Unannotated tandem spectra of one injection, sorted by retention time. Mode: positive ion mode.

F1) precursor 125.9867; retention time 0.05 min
strong (>30%): 84.9588
medium (5-30%): 40.9697 108.0433

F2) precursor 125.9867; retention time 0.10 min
strong (>30%): 84.9588
medium (5-30%): 40.0044 40.9698 68.9482

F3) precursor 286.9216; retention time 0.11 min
strong (>30%): 227.8819 245.8949
medium (5-30%): 250.8997
weak (<5%): 227.9800

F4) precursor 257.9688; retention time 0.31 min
strong (>30%): 198.9309
medium (5-30%): 180.9197 208.9232

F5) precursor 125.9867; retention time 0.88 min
strong (>30%): 84.9587
medium (5-30%): 40.9697 57.9337 84.9368

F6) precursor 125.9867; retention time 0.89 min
strong (>30%): 40.9694 51.9392 55.9337 67.9331 69.9422

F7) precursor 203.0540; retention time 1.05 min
strong (>30%): 69.0316 70.0645 113.0194 115.0480 144.1025
medium (5-30%): 85.0379

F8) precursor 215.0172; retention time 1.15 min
strong (>30%): 70.0633 82.0643 87.9978 104.9589 123.0485 131.0256
medium (5-30%): 71.0065 98.9779

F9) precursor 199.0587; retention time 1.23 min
strong (>30%): 56.9649 81.0324 94.9791 95.0468 110.9740 180.9168
medium (5-30%): 53.0385 60.9872 72.9860 79.0514 83.0514 120.9527

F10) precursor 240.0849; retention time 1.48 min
strong (>30%): 122.0578 164.0677 208.0584
medium (5-30%): 122.0358 132.0357 178.0817 193.9658 221.9624 240.0828
weak (<5%): 157.0340 163.0323

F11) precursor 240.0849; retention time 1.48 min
strong (>30%): 55.9340 122.0581 124.0746 138.9652 141.0539 150.9629 165.9711 177.9713 192.9579 223.0142
medium (5-30%): 70.0632 73.0274 147.9592 175.9555 185.0576 194.0807 223.0602 240.0861

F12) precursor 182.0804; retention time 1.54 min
strong (>30%): 182.0788
medium (5-30%): 97.9689 164.0715
weak (<5%): 69.0316 83.0499 94.0417 111.0427 135.1639 140.0447 140.9606 141.9583

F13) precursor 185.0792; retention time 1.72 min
strong (>30%): 82.9790 85.0284 93.0714 98.9744 99.9671 110.0316 110.9770 112.9665 123.0447 138.9514 142.9928
medium (5-30%): 69.0712 98.9614 104.9589 124.9763

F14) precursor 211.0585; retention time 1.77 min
strong (>30%): 86.0964 120.9529
medium (5-30%): 43.0529 97.9416 122.9489 137.0226
weak (<5%): 105.9563

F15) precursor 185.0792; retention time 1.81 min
strong (>30%): 98.0585 113.0578 120.9527 136.9832 168.1376
medium (5-30%): 53.0383 99.0053 122.0981 185.0805
weak (<5%): 161.0130

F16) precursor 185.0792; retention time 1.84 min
strong (>30%): 53.0372 74.0946
medium (5-30%): 50.9253 81.0711 136.9826 166.9569
weak (<5%): 81.0846

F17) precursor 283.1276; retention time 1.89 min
strong (>30%): 167.9857 182.0790 283.1258
medium (5-30%): 97.0245 102.9960 104.0686 109.0639 111.0426 137.0799 138.9665 139.0384 167.0688 197.9989 218.9364 265.0816

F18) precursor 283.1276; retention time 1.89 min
strong (>30%): 43.0166 55.9339 150.9147 219.0628
medium (5-30%): 53.0384 91.0527 94.0416 109.9781 151.0056 164.0701 165.9711 180.9602

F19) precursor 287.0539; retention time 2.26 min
strong (>30%): 62.0585 160.9836 245.8938 269.0129 287.0524
medium (5-30%): 152.9124 169.0512 176.9496 205.0084 217.0210 227.8858 241.0143 241.0516 245.0430 246.0463 246.0731 269.0408
weak (<5%): 245.9268

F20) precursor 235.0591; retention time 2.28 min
strong (>30%): 96.0196 118.0515
medium (5-30%): 57.0700 120.9537 131.0176 160.9913

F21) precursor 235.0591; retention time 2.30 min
strong (>30%): 120.0805 203.0298
medium (5-30%): 45.0322 83.0074 105.0326 123.0485 158.0587 191.0705
weak (<5%): 132.0559

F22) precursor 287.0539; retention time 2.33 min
strong (>30%): 160.9832 205.0109 269.0122 269.0410 287.0527
medium (5-30%): 149.0565 150.9704 155.0782 163.0102 171.0496 174.9772 178.9640 217.0174 227.0041 229.9884 245.8955 246.0170

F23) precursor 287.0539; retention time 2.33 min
strong (>30%): 98.9744 112.9518 122.9729 139.0976 150.9698 155.0175 181.0309 199.0061 211.0792 226.1165 227.0540 245.0164 270.0397
medium (5-30%): 125.9494 198.0321 211.0071 227.8773 228.1681

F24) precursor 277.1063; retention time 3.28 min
strong (>30%): 93.0321 181.9197 182.9370 188.0731 240.8852
medium (5-30%): 98.9503 107.0475 115.0550 120.0836 132.8925 198.0707

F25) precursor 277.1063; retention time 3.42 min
strong (>30%): 150.9107 233.0813
medium (5-30%): 151.0376 159.0106 191.0667 195.9110 207.0272 217.0465 227.1927 231.0656 251.0313 258.8975 259.0951
weak (<5%): 217.0769

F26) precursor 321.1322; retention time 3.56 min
strong (>30%): 56.9645 204.0142 217.0686 219.9943 231.0220
medium (5-30%): 99.0252 208.0081 231.0812 281.0652

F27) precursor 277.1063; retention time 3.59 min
strong (>30%): 79.0536 93.0455 120.9529 133.9096 176.9774
medium (5-30%): 55.9362 91.0528 181.9206 190.0839 198.9329
weak (<5%): 52.9480

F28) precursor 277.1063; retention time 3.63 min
strong (>30%): 121.0744 191.0714 193.0495 196.9524 203.0731 218.9255 231.0218 259.0944 259.9941
medium (5-30%): 135.0434 184.0826 205.7810 249.1293

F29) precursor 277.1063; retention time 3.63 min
strong (>30%): 146.0559 157.0603 181.9205 199.9298 236.8677 238.8993
medium (5-30%): 134.0271 171.0846 181.9577 182.9196

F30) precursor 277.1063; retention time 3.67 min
strong (>30%): 277.1053
medium (5-30%): 195.9123 214.0042 240.9559 259.0233 259.0899
weak (<5%): 129.0309 137.0226 189.0520 216.9345 226.9229 241.0826

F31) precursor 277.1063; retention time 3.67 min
strong (>30%): 121.9521 145.0255 149.9067 231.1017 240.8857
medium (5-30%): 109.0234 132.9033 145.0410 149.9524 153.0578 165.0464

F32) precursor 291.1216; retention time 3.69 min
strong (>30%): 189.0182 231.0283 273.0397
medium (5-30%): 137.0224 187.0380 199.9312 245.0447 273.1075 291.1200
weak (<5%): 229.0491 273.7726

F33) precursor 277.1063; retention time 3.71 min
strong (>30%): 68.9646 133.9093 180.9198 199.9288
medium (5-30%): 107.9579 158.9935 182.9250 199.9582

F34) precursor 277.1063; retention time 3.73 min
strong (>30%): 123.0991 167.9153 187.0751 189.0542 195.0129 199.9309 200.9263 277.1050
medium (5-30%): 91.0548 195.9173 226.9275 231.0799

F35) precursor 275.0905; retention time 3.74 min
strong (>30%): 107.0834 275.0895
medium (5-30%): 186.1070 198.9315 211.0397 229.0886
weak (<5%): 229.1197

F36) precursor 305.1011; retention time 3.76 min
strong (>30%): 53.0373 152.9857 208.9415 209.8729 287.1239 305.0998
medium (5-30%): 70.0631 127.0367 137.0224 178.9632 229.0178 261.0402 271.0798 288.1247
weak (<5%): 108.9944

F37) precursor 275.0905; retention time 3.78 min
strong (>30%): 43.0171 52.9459 198.9287 233.0331 275.0891
medium (5-30%): 70.0637 169.9303 185.9597 194.2181 246.0676 272.9101

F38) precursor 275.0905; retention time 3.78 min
strong (>30%): 58.0653 108.9584 121.0260 180.9154 198.9328 210.8744 215.0273 245.1063
medium (5-30%): 43.0165 119.9627 154.0641 180.0050 199.0546 200.1080

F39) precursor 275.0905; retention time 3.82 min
strong (>30%): 197.9444 198.9301 200.0454 248.0613 275.0905
medium (5-30%): 91.0031 180.9800 198.0563 247.2182

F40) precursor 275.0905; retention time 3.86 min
strong (>30%): 177.0082 216.9394 217.1026 231.0532
medium (5-30%): 237.8310

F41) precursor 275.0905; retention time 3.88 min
strong (>30%): 72.9363 93.0694 165.9223 186.9706 198.9303 202.8960
medium (5-30%): 139.1099 158.0661 162.0749 198.9616 235.0105

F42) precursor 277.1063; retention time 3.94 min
strong (>30%): 55.9337 125.0230 187.0750 189.0517 191.0692 199.9298 200.9257 217.9384 259.0398 259.0731
medium (5-30%): 85.0282 97.0642 107.0834 119.0487 120.9719 217.0537

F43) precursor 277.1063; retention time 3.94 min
strong (>30%): 55.9337 120.0798 137.0233 240.8836 268.8936
medium (5-30%): 45.0321 198.9295

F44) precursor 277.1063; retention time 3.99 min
strong (>30%): 86.9537 107.0477 135.0797 144.9459 151.9222 171.0659 177.0772 181.0879 189.0563 195.9110 199.0402 246.9847
medium (5-30%): 109.0234 121.0289 125.0234 155.0787 172.0728 217.9385

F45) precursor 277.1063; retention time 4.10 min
strong (>30%): 70.0659 158.9759 182.0027 189.0541 190.0552
medium (5-30%): 135.9699 151.9225 199.9332 214.1228 219.0316 247.1151

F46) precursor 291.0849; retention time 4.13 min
strong (>30%): 189.0186 229.0512 273.0402
medium (5-30%): 81.0700 109.0271 111.0061 173.0583 193.0159 199.9291 203.0328 203.0685 216.8831 217.0829 231.0288 263.1502
weak (<5%): 147.9985 202.0502 206.7591

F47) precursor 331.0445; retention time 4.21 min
strong (>30%): 131.0135 147.0077 175.0013 178.9970 230.9926
medium (5-30%): 41.0362 53.0030 94.0283 97.0621 136.0503 145.0466 147.9969 158.0188 159.0067 199.0402 202.9995 211.0398 287.1765

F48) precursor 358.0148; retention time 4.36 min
strong (>30%): 240.0230 268.0179
medium (5-30%): 161.9750 184.0884 201.1626 222.0137 222.9541 238.0077 280.9892 296.0117 340.0031
weak (<5%): 169.0663

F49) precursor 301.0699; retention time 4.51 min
strong (>30%): 45.0322 206.9882
medium (5-30%): 83.0546 121.0631 181.0117 188.0167 241.0356

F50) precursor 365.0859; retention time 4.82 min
strong (>30%): 328.8796 347.0748
medium (5-30%): 68.0557 119.1503 120.0802 243.0365 328.9099 365.0845

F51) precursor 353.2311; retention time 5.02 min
strong (>30%): 271.0269 353.2303
medium (5-30%): 196.1111 271.3023
weak (<5%): 117.9574 135.9848 138.8939 207.1748 289.0360 334.8592 335.3020

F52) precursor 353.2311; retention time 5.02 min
strong (>30%): 271.0271 353.2295
medium (5-30%): 125.0695 139.0735 152.0716 183.0100 192.9779 201.7849 211.0046 223.0825 271.2393 289.0368 292.1212 311.1360 325.8141 335.1400
weak (<5%): 155.0179 167.0146

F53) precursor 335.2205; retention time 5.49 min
strong (>30%): 109.0994 144.0543 171.1004 222.0534 258.8948 267.0128
medium (5-30%): 70.0661 175.1077
weak (<5%): 311.9568

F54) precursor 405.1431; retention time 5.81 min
strong (>30%): 184.0748 203.0553
medium (5-30%): 127.0373 139.0369 162.0149 199.0155 271.8603 293.1227 374.8224 387.1023
weak (<5%): 226.1318 248.1098

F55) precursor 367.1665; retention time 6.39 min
strong (>30%): 160.0759 184.0761
medium (5-30%): 98.0592 143.0718 148.0753 158.0976 182.0820 190.0863 192.0662 214.1221 226.1226 266.1184 279.1501
weak (<5%): 157.0872 212.1067 248.1055 290.0825 306.1363

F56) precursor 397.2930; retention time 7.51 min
strong (>30%): 116.9760 124.9921 152.9039 155.1059 169.0538 192.9582 195.0814 276.8865
medium (5-30%): 97.0633 101.8521 196.1254

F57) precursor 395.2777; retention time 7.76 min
strong (>30%): 69.0686 162.0245 183.0872 272.8863
medium (5-30%): 160.0759 318.8893

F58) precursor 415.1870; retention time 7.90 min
strong (>30%): 182.0798 184.0762 397.1773
medium (5-30%): 58.0634 98.0586 140.0697 241.1541 277.1303 308.0901 309.8407 365.1455 366.7374 375.1010 383.1598
weak (<5%): 184.1105 379.1679 383.1147

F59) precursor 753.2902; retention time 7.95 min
strong (>30%): 387.1315 388.1391 389.1467 753.2902
medium (5-30%): 108.9815 696.3158
weak (<5%): 349.1499

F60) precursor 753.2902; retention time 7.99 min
strong (>30%): 387.1315 388.1398 389.1484 753.2915

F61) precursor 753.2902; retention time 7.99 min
strong (>30%): 388.1397
medium (5-30%): 204.0639 205.0693 387.1314 389.1469 753.2910

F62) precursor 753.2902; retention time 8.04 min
strong (>30%): 387.1327 753.2892
medium (5-30%): 388.1370 389.1467
weak (<5%): 601.3639

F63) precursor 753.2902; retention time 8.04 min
strong (>30%): 387.1306 388.1396 389.1465 753.2904

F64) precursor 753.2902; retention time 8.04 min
strong (>30%): 387.1321 388.1389
medium (5-30%): 190.0481 204.0623 205.0712 389.1457 753.2876

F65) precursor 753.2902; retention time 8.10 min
strong (>30%): 387.1314 388.1391 389.1461
medium (5-30%): 753.2902

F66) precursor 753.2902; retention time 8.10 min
strong (>30%): 387.1314 388.1395
medium (5-30%): 190.0470 204.0642 389.1451 753.2885

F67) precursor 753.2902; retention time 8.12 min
strong (>30%): 387.1321 388.1396 389.1470
medium (5-30%): 753.2877

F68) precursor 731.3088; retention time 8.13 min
strong (>30%): 366.1572 731.3079
medium (5-30%): 365.1512
weak (<5%): 160.0752 367.1628

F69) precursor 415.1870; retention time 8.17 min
strong (>30%): 184.0760
medium (5-30%): 98.0596 125.0237 140.0701 164.0704 169.0536 182.0806 183.0697 198.0907 224.1059 226.1221
weak (<5%): 43.0531 97.0631 139.0741 148.0777 225.1396 250.1223

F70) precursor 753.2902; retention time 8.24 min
strong (>30%): 387.1319 753.2880
medium (5-30%): 388.1391 389.1471
weak (<5%): 387.1061

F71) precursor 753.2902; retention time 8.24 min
strong (>30%): 387.1315 753.2879
medium (5-30%): 388.1396 389.1475
weak (<5%): 88.0404 696.0201

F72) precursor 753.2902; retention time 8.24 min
strong (>30%): 388.1380 389.1497 753.2858
medium (5-30%): 204.0646 387.1299 639.2556
weak (<5%): 205.0728

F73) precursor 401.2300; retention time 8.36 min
strong (>30%): 198.1294 202.1001 277.8595
medium (5-30%): 57.0711 177.0315 252.9847 277.9515

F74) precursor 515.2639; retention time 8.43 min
strong (>30%): 59.0761 331.2260 515.2564
medium (5-30%): 88.0377 211.1455 225.0837 241.1326 283.9880

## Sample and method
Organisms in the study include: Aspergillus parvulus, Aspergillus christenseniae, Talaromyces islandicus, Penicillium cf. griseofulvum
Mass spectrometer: 6545 Q-TOF LC/MS
Dataset: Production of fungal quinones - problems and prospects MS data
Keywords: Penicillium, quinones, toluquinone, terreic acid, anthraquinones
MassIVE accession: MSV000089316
